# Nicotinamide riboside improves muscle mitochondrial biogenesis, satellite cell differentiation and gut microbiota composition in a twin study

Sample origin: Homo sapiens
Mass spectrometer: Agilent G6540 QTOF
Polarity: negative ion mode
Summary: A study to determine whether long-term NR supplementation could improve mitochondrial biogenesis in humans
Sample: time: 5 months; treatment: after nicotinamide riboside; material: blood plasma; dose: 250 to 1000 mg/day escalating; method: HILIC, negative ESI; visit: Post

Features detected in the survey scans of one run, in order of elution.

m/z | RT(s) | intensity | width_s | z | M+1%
484.991 | 386 | 8.4e2 | 16 | - | -
244.987 | 387 | 1.2e3 | 13 | - | -
466.995 | 387 | 1.0e3 | 29 | - | -
338.988 | 387 | 8.8e2 | 9 | - | -
422.995 | 387 | 8.7e2 | 6 | - | -
1080.992 | 387 | 8.6e2 | 14 | - | -
226.995 | 387 | 9.7e2 | 35 | - | -
332.996 | 387 | 9.3e2 | 11 | - | -
534.999 | 387 | 8.6e2 | 6 | - | -
418.990 | 388 | 1.1e3 | 13 | - | -
470.996 | 388 | 9.2e2 | 11 | - | -
441.000 | 388 | 8.3e2 | 7 | - | -
527.004 | 388 | 8.3e2 | 8 | - | -
300.996 | 389 | 8.3e2 | 15 | - | -
590.993 | 389 | 8.1e2 | 13 | - | -
711.989 | 389 | 9.9e2 | 12 | - | -
340.998 | 389 | 9.7e2 | 23 | - | -
434.989 | 389 | 8.3e2 | 5 | - | -
689.008 | 390 | 1.1e3 | 3 | - | -
250.996 | 390 | 8.3e2 | 15 | - | -
372.996 | 390 | 8.2e2 | 11 | - | -
376.988 | 391 | 1.1e3 | 17 | - | -
298.995 | 391 | 9.3e2 | 17 | - | -
296.996 | 391 | 9.3e2 | 28 | - | -
508.993 | 391 | 8.7e2 | 8 | - | -
360.995 | 391 | 8.5e2 | 8 | - | -
390.999 | 391 | 1.1e3 | 34 | - | -
734.985 | 391 | 8.8e2 | 20 | - | -
558.995 | 391 | 8.2e2 | 16 | - | -
544.990 | 391 | 8.2e2 | 12 | - | -
396.994 | 392 | 9.1e2 | 4 | - | -
584.998 | 392 | 8.6e2 | 21 | - | -
384.992 | 393 | 9.9e2 | 30 | - | -
532.999 | 393 | 9.0e2 | 10 | - | -
306.997 | 393 | 8.8e2 | 10 | - | -
759.006 | 393 | 8.7e2 | 14 | - | -
364.989 | 393 | 8.5e2 | 17 | - | -
552.995 | 394 | 8.7e2 | 18 | - | -
312.993 | 394 | 8.7e2 | 29 | - | -
734.994 | 394 | 8.4e2 | 7 | - | -
687.003 | 394 | 8.4e2 | 28 | - | -
502.988 | 394 | 8.3e2 | 6 | - | -
230.989 | 394 | 1.2e3 | 34 | - | -
434.993 | 394 | 1.0e3 | 19 | - | -
458.989 | 394 | 8.2e2 | 5 | - | -
302.991 | 395 | 1.1e3 | 15 | - | -
318.985 | 395 | 1.0e3 | 6 | - | -
423.002 | 395 | 9.0e2 | 7 | - | -
436.993 | 395 | 8.5e2 | 9 | - | -
450.994 | 395 | 1.2e3 | 21 | - | -
592.999 | 395 | 9.4e2 | 17 | - | -
294.985 | 395 | 9.1e2 | 6 | - | -
412.997 | 395 | 9.1e2 | 37 | - | -
476.996 | 395 | 8.4e2 | 16 | - | -
468.993 | 396 | 9.8e2 | 9 | - | -
689.005 | 396 | 9.5e2 | 11 | - | -
502.992 | 396 | 9.2e2 | 13 | - | -
402.996 | 397 | 9.4e2 | 16 | - | -
470.994 | 397 | 9.0e2 | 13 | - | -
555.000 | 397 | 8.5e2 | 30 | - | -
388.994 | 397 | 8.4e2 | 6 | - | -
186.104 | 397 | 9.2e2 | 13 | - | -
434.986 | 397 | 8.3e2 | 5 | - | -
521.005 | 397 | 8.3e2 | 9 | - | -
524.998 | 397 | 8.2e2 | 15 | - | -
466.996 | 397 | 8.1e2 | 7 | - | -
400.991 | 398 | 9.7e2 | 17 | - | -
516.999 | 398 | 9.5e2 | 12 | - | -
418.997 | 398 | 8.3e2 | 12 | - | -
226.993 | 398 | 8.2e2 | 3 | - | -
540.995 | 398 | 8.7e2 | 59 | - | -
488.995 | 398 | 8.4e2 | 9 | - | -
487.002 | 399 | 9.1e2 | 28 | - | -
338.993 | 399 | 8.3e2 | 21 | - | -
498.995 | 400 | 9.0e2 | 4 | - | -
292.988 | 400 | 9.2e2 | 14 | - | -
322.994 | 400 | 8.4e2 | 15 | - | -
456.992 | 401 | 9.6e2 | 26 | - | -
508.988 | 401 | 9.0e2 | 10 | - | -
799.008 | 401 | 8.5e2 | 9 | - | -
480.998 | 401 | 8.5e2 | 6 | - | -
615.002 | 401 | 8.4e2 | 20 | - | -
537.002 | 401 | 8.2e2 | 6 | - | -
308.997 | 402 | 1.2e3 | 43 | - | -
215.068 | 402 | 1.2e3 | 4 | - | -
368.991 | 402 | 9.5e2 | 19 | - | -
563.003 | 402 | 8.8e2 | 7 | - | -
404.992 | 402 | 8.2e2 | 5 | - | -
566.994 | 402 | 8.2e2 | 7 | - | -
424.985 | 402 | 9.5e2 | 7 | - | -
637.000 | 403 | 1.0e3 | 34 | - | -
572.997 | 403 | 8.9e2 | 33 | - | -
130.992 | 403 | 8.2e2 | 17 | - | -
376.991 | 403 | 1.0e3 | 18 | - | -
324.995 | 403 | 1.0e3 | 10 | - | -
423.004 | 403 | 9.3e2 | 6 | - | -
576.993 | 403 | 8.3e2 | 10 | - | -
494.992 | 403 | 8.2e2 | 9 | - | -
344.994 | 404 | 1.2e3 | 4 | - | -
300.991 | 404 | 9.4e2 | 12 | - | -
366.986 | 404 | 8.9e2 | 4 | - | -
436.994 | 404 | 8.6e2 | 42 | - | -
388.998 | 404 | 8.5e2 | 8 | - | -
632.991 | 405 | 8.9e2 | 6 | - | -
584.999 | 405 | 8.7e2 | 20 | - | -
394.990 | 406 | 9.7e2 | 14 | - | -
430.994 | 406 | 9.1e2 | 13 | - | -
228.993 | 406 | 8.7e2 | 31 | - | -
545.000 | 406 | 8.4e2 | 12 | - | -
426.989 | 406 | 9.0e2 | 50 | - | -
328.990 | 406 | 8.7e2 | 3 | - | -
390.998 | 407 | 1.2e3 | 16 | - | -
536.998 | 407 | 9.4e2 | 5 | - | -
268.990 | 407 | 8.5e2 | 7 | - | -
533.002 | 407 | 8.3e2 | 13 | - | -
396.991 | 408 | 9.6e2 | 9 | - | -
807.008 | 408 | 8.7e2 | 24 | - | -
660.996 | 408 | 8.2e2 | 20 | - | -
244.987 | 408 | 1.3e3 | 49 | - | -
422.994 | 408 | 9.6e2 | 16 | - | -
418.988 | 408 | 8.8e2 | 6 | - | -
466.992 | 408 | 8.4e2 | 12 | - | -
374.990 | 409 | 1.2e3 | 14 | - | -
226.994 | 409 | 1.1e3 | 21 | - | -
366.992 | 409 | 9.6e2 | 4 | - | -
434.997 | 409 | 9.1e2 | 21 | - | -
472.993 | 409 | 9.1e2 | 3 | - | -
338.996 | 409 | 8.8e2 | 9 | - | -
534.996 | 410 | 9.5e2 | 13 | - | -
404.994 | 410 | 9.2e2 | 6 | - | -
438.995 | 410 | 9.1e2 | 18 | - | -
294.984 | 410 | 8.3e2 | 5 | - | -
305.000 | 410 | 8.3e2 | 6 | - | -
681.003 | 410 | 8.2e2 | 15 | - | -
356.995 | 411 | 1.2e3 | 46 | - | -
504.998 | 411 | 9.9e2 | 20 | - | -
587.003 | 411 | 8.4e2 | 11 | - | -
485.002 | 411 | 8.3e2 | 13 | - | -
564.997 | 411 | 8.2e2 | 34 | - | -
374.991 | 412 | 1.2e3 | 84 | - | -
606.993 | 412 | 8.6e2 | 8 | - | -
502.999 | 412 | 8.4e2 | 11 | - | -
378.995 | 412 | 8.3e2 | 19 | - | -
548.998 | 413 | 9.7e2 | 39 | - | -
492.998 | 413 | 9.2e2 | 18 | - | -
432.998 | 413 | 1.1e3 | 26 | - | -
448.988 | 413 | 8.5e2 | 4 | - | -
334.993 | 414 | 9.3e2 | 16 | - | -
530.995 | 414 | 9.1e2 | 10 | - | -
532.996 | 414 | 8.4e2 | 29 | - | -
464.998 | 414 | 8.3e2 | 10 | - | -
372.994 | 414 | 1.1e3 | 5 | - | -
340.998 | 414 | 1.1e3 | 19 | - | -
400.995 | 414 | 9.8e2 | 26 | - | -
314.992 | 414 | 9.5e2 | 35 | - | -
516.998 | 414 | 9.0e2 | 21 | - | -
539.000 | 414 | 8.9e2 | 7 | - | -
384.993 | 414 | 8.7e2 | 25 | - | -
747.005 | 414 | 8.3e2 | 21 | - | -
302.990 | 415 | 8.9e2 | 11 | - | -
322.994 | 415 | 8.5e2 | 6 | - | -
512.998 | 415 | 8.5e2 | 18 | - | -
576.999 | 416 | 8.6e2 | 28 | - | -
274.994 | 416 | 8.3e2 | 10 | - | -
342.986 | 416 | 9.9e2 | 14 | - | -
499.003 | 416 | 8.5e2 | 13 | - | -
488.999 | 417 | 1.1e3 | 18 | - | -
392.995 | 417 | 8.3e2 | 10 | - | -
262.994 | 417 | 8.2e2 | 5 | - | -
450.995 | 417 | 1.0e3 | 10 | - | -
298.995 | 417 | 8.3e2 | 17 | - | -
412.988 | 417 | 8.2e2 | 5 | - | -
472.992 | 418 | 1.1e3 | 7 | - | -
231.933 | 418 | 1.1e3 | 7 | - | -
601.000 | 418 | 8.9e2 | 28 | - | -
506.996 | 418 | 8.8e2 | 31 | - | -
550.996 | 418 | 8.7e2 | 39 | - | -
416.991 | 418 | 8.4e2 | 10 | - | -
568.992 | 419 | 1.0e3 | 23 | - | -
462.998 | 419 | 8.7e2 | 32 | - | -
418.995 | 419 | 8.2e2 | 11 | - | -
268.986 | 419 | 1.1e3 | 26 | - | -
372.993 | 419 | 9.1e2 | 7 | - | -
470.991 | 419 | 9.0e2 | 20 | - | -
276.992 | 420 | 1.3e3 | 18 | - | -
644.993 | 420 | 1.1e3 | 9 | - | -
458.990 | 420 | 9.2e2 | 32 | - | -
256.990 | 420 | 9.2e2 | 5 | - | -
382.995 | 421 | 9.5e2 | 17 | - | -
476.993 | 421 | 8.6e2 | 24 | - | -
438.999 | 421 | 8.2e2 | 6 | - | -
604.994 | 422 | 8.5e2 | 9 | - | -
483.003 | 422 | 8.1e2 | 6 | - | -
318.991 | 422 | 9.7e2 | 2 | - | -
280.985 | 422 | 9.4e2 | 12 | - | -
541.003 | 422 | 8.7e2 | 12 | - | -
749.002 | 423 | 9.6e2 | 29 | - | -
520.994 | 423 | 8.2e2 | 12 | - | -
432.994 | 424 | 1.1e3 | 18 | - | -
350.993 | 424 | 1.0e3 | 23 | - | -
